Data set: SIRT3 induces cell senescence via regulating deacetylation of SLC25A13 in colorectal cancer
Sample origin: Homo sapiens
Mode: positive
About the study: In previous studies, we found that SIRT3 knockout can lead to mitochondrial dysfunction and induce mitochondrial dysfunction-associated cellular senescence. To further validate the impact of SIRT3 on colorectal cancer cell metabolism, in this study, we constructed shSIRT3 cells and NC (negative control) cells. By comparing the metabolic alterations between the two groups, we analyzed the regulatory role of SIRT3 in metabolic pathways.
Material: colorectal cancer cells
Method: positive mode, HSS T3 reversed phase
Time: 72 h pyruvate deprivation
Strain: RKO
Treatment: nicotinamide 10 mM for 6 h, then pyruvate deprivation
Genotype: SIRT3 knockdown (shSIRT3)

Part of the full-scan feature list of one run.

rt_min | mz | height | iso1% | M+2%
2.19 | 96.8411 | 9.9e5 | - | -
2.19 | 151.0546 | 5.2e5 | - | -
2.19 | 144.0366 | 3.3e5 | - | -
2.21 | 102.0549 | 4.9e6 | - | -
2.21 | 135.0296 | 4.6e6 | - | -
2.21 | 301.1062 | 4.5e6 | 10 | -
2.21 | 134.0346 | 2.0e6 | - | -
2.21 | 627.1400 | 9.6e5 | - | -
2.21 | 266.0733 | 6.8e5 | - | -
2.21 | 759.1327 | 6.6e5 | - | -
2.21 | 551.1734 | 5.6e5 | - | -
2.21 | 169.0488 | 3.5e5 | - | -
2.22 | 476.0902 | 2.2e6 | 23 | -
2.22 | 100.0838 | 7.8e5 | - | -
2.22 | 221.1526 | 5.7e5 | - | -
2.22 | 134.0446 | 4.8e5 | - | -
2.22 | 141.0904 | 4.1e5 | - | -
2.22 | 159.0645 | 4.0e5 | - | -
2.23 | 487.1759 | 3.1e6 | 18 | -
2.23 | 498.0718 | 3.6e5 | - | -
2.23 | 134.0307 | 3.5e5 | - | -
2.25 | 301.9815 | 8.0e5 | - | -
2.25 | 140.0700 | 7.7e5 | - | -
2.25 | 113.0299 | 5.3e5 | - | -
2.25 | 168.0760 | 3.7e5 | - | -
2.25 | 146.1646 | 3.1e5 | - | -
2.25 | 298.1245 | 2.9e5 | - | -
2.26 | 135.0270 | 2.1e6 | - | -
2.26 | 172.0395 | 1.7e6 | - | -
2.26 | 87.0265 | 1.6e6 | - | -
2.26 | 151.0573 | 1.2e6 | - | -
2.26 | 474.0919 | 1.2e6 | - | -
2.26 | 172.0596 | 1.0e6 | - | -
2.26 | 114.0314 | 8.9e5 | - | -
2.26 | 212.9582 | 6.7e5 | - | -
2.26 | 125.0229 | 6.1e5 | - | -
2.26 | 217.1286 | 3.8e5 | - | -
2.26 | 186.9994 | 3.2e5 | - | -
2.26 | 178.0525 | 3.0e5 | - | -
2.28 | 347.0233 | 2.1e6 | 10 | -
2.28 | 96.0081 | 1.6e6 | - | -
2.28 | 426.0885 | 7.4e5 | - | -
2.28 | 154.0856 | 5.8e5 | - | -
2.28 | 158.1168 | 5.7e5 | - | -
2.28 | 295.0582 | 5.4e5 | - | -
2.28 | 215.0151 | 3.8e5 | - | -
2.28 | 227.1993 | 3.2e5 | - | -
2.28 | 322.9911 | 3.0e5 | - | -
2.28 | 169.0852 | 3.0e5 | - | -
2.29 | 99.0441 | 2.3e6 | - | -
2.29 | 189.0861 | 1.1e6 | - | -
2.29 | 138.0544 | 1.0e6 | - | -
2.29 | 211.0677 | 8.1e5 | - | -
2.29 | 95.0241 | 6.5e5 | - | -
2.29 | 229.9611 | 6.4e5 | - | -
2.29 | 206.0650 | 5.3e5 | - | -
2.29 | 214.9965 | 3.2e5 | - | -
2.29 | 160.0597 | 2.9e5 | - | -
2.31 | 98.9842 | 5.4e6 | - | -
2.31 | 90.0551 | 4.0e6 | - | -
2.31 | 102.0913 | 3.4e6 | - | -
2.31 | 79.0215 | 3.2e6 | - | -
2.31 | 115.0500 | 1.8e6 | - | -
2.31 | 129.0542 | 1.3e6 | - | -
2.31 | 90.0915 | 1.1e6 | - | -
2.31 | 413.0854 | 1.0e6 | 36 | -
2.31 | 470.1414 | 7.2e5 | - | -
2.31 | 111.0551 | 5.7e5 | - | -
2.31 | 184.0960 | 3.1e5 | - | -
2.32 | 247.0912 | 2.3e6 | - | -
2.32 | 126.0545 | 2.1e6 | - | -
2.32 | 108.0443 | 1.2e6 | - | -
2.32 | 128.1066 | 7.4e5 | - | -
2.32 | 144.1013 | 6.6e5 | - | -
2.32 | 160.0961 | 5.3e5 | - | -
2.32 | 271.2254 | 4.6e5 | - | -
2.32 | 649.0749 | 4.4e5 | - | -
2.32 | 171.1008 | 3.8e5 | - | -
2.32 | 143.0809 | 3.4e5 | - | -
2.32 | 177.9553 | 3.3e5 | - | -
2.33 | 104.1070 | 4.1e6 | - | -
2.33 | 103.0389 | 3.4e6 | - | -
2.33 | 97.0284 | 2.0e6 | - | -
2.33 | 225.1304 | 5.3e5 | - | -
2.33 | 277.1019 | 4.9e5 | - | -
2.33 | 654.1047 | 3.9e5 | - | -
2.33 | 362.0650 | 3.6e5 | - | -
2.33 | 454.0831 | 3.0e5 | - | -
2.33 | 106.0498 | 3.0e5 | - | -
2.35 | 632.1236 | 2.5e6 | 21 | -
2.35 | 255.2305 | 1.1e6 | - | -
2.35 | 331.0745 | 9.1e5 | - | -
2.35 | 269.0732 | 8.2e5 | - | -
2.35 | 630.0672 | 7.3e5 | - | -
2.35 | 202.0700 | 4.6e5 | - | -
2.35 | 251.1308 | 3.1e5 | - | -
2.36 | 280.1376 | 1.5e6 | 16 | -
2.36 | 85.0109 | 9.1e5 | - | -
2.36 | 262.1273 | 5.2e5 | - | -
2.36 | 131.0157 | 4.8e5 | - | -
2.36 | 155.0696 | 4.2e5 | - | -
2.36 | 102.0372 | 3.1e5 | - | -
2.36 | 372.0995 | 3.1e5 | - | -
2.38 | 267.0574 | 1.7e6 | - | -
2.38 | 346.0455 | 1.0e6 | - | -
2.38 | 155.0444 | 8.1e5 | - | -
2.38 | 188.0909 | 3.5e5 | - | -
2.39 | 245.0756 | 5.4e6 | 12 | -
2.39 | 224.1270 | 4.2e6 | - | -
2.39 | 124.0389 | 4.0e6 | - | -
2.39 | 250.1272 | 2.6e6 | - | -
2.39 | 206.1013 | 2.6e6 | 10 | -
2.39 | 209.0547 | 1.7e6 | - | -
2.39 | 428.0346 | 9.4e5 | - | -
2.39 | 242.6408 | 7.3e5 | - | -
2.39 | 84.0431 | 6.6e5 | - | -
2.39 | 115.0751 | 6.0e5 | - | -
2.39 | 200.9712 | 4.8e5 | - | -
2.39 | 332.0667 | 3.8e5 | - | -
2.39 | 155.0808 | 3.7e5 | - | -
2.39 | 220.0805 | 3.4e5 | - | -
2.41 | 136.0612 | 5.3e6 | - | -
2.41 | 168.0648 | 3.5e6 | 10 | -
2.41 | 176.0909 | 1.3e6 | - | -
2.41 | 637.1535 | 7.2e5 | - | -
2.41 | 232.1168 | 7.0e5 | - | -
2.41 | 140.0699 | 6.7e5 | - | -
2.41 | 179.0442 | 5.1e5 | - | -
2.41 | 388.1072 | 4.7e5 | - | -
2.41 | 484.2740 | 3.8e5 | - | -
2.41 | 227.1015 | 3.7e5 | - | -
2.41 | 103.1117 | 2.9e5 | - | -
2.41 | 203.1382 | 2.9e5 | - | -
2.42 | 152.0311 | 2.7e6 | - | -
2.42 | 90.9478 | 2.3e6 | - | -
2.42 | 139.0496 | 1.1e6 | - | -
2.42 | 113.0231 | 8.5e5 | - | -
2.42 | 490.0420 | 3.8e5 | - | -
2.42 | 287.2200 | 3.1e5 | - | -
2.44 | 101.0961 | 4.0e6 | - | -
2.44 | 440.1309 | 1.5e6 | - | -
2.44 | 251.0681 | 1.2e6 | - | -
2.44 | 173.0912 | 4.1e5 | - | -
2.44 | 174.1117 | 4.1e5 | - | -
2.44 | 318.9970 | 3.6e5 | - | -
2.44 | 229.9734 | 3.2e5 | - | -
2.45 | 320.0886 | 6.3e5 | - | -
2.47 | 112.0391 | 8.9e5 | - | -
2.47 | 308.1289 | 4.8e5 | - | -
2.47 | 265.2512 | 3.1e5 | - | -
2.47 | 186.1116 | 2.9e5 | - | -
2.48 | 99.0441 | 2.4e6 | - | -
2.48 | 645.1817 | 1.3e6 | 11 | -
2.48 | 290.1327 | 4.6e5 | - | -
2.48 | 225.1837 | 3.8e5 | - | -
2.48 | 300.1186 | 3.7e5 | - | -
2.48 | 441.1342 | 3.6e5 | - | -
2.48 | 340.0793 | 3.3e5 | - | -
2.48 | 916.1683 | 3.2e5 | - | -
2.50 | 84.0432 | 1.6e6 | - | -
2.50 | 243.1329 | 6.7e5 | - | -
2.50 | 88.0217 | 4.7e5 | - | -
2.50 | 551.1728 | 4.0e5 | - | -
2.50 | 282.0995 | 3.1e5 | - | -
2.51 | 233.0579 | 5.3e6 | 11 | -
2.51 | 81.0702 | 5.0e6 | - | -
2.51 | 76.0219 | 4.3e6 | - | -
2.51 | 162.0209 | 2.4e6 | - | -
2.51 | 291.0627 | 1.8e6 | - | -
2.51 | 76.0207 | 1.7e6 | - | -
2.51 | 77.0217 | 1.5e6 | - | -
2.51 | 124.0517 | 1.4e6 | - | -
2.51 | 361.1804 | 1.1e6 | - | -
2.51 | 361.0006 | 1.1e6 | - | -
2.51 | 138.0542 | 1.0e6 | - | -
2.51 | 98.0965 | 9.8e5 | - | -
2.51 | 116.0162 | 6.7e5 | - | -
2.51 | 178.0853 | 4.9e5 | - | -
2.51 | 362.0075 | 4.7e5 | - | -
2.51 | 379.0111 | 4.1e5 | - | -
2.51 | 167.0807 | 3.8e5 | - | -
2.51 | 631.1382 | 3.5e5 | - | -
2.51 | 312.1088 | 2.9e5 | - | -
2.53 | 96.8413 | 1.5e6 | - | -
2.53 | 245.0577 | 1.3e6 | - | -
2.53 | 290.0794 | 1.1e6 | - | -
2.53 | 142.0313 | 1.1e6 | - | -
2.53 | 668.0820 | 6.9e5 | - | -
2.53 | 922.2546 | 6.7e5 | - | -
2.53 | 215.0474 | 3.9e5 | - | -
2.53 | 185.0913 | 3.6e5 | - | -
2.54 | 96.0445 | 2.2e6 | - | -
2.54 | 669.0878 | 5.8e5 | - | -
2.54 | 129.0905 | 4.1e5 | - | -
2.54 | 396.9770 | 3.9e5 | - | -
2.56 | 90.9478 | 2.5e6 | - | -
2.56 | 131.9737 | 4.9e5 | - | -
2.56 | 295.0581 | 4.4e5 | - | -
2.56 | 187.1068 | 4.1e5 | - | -
2.57 | 110.0599 | 2.0e6 | - | -
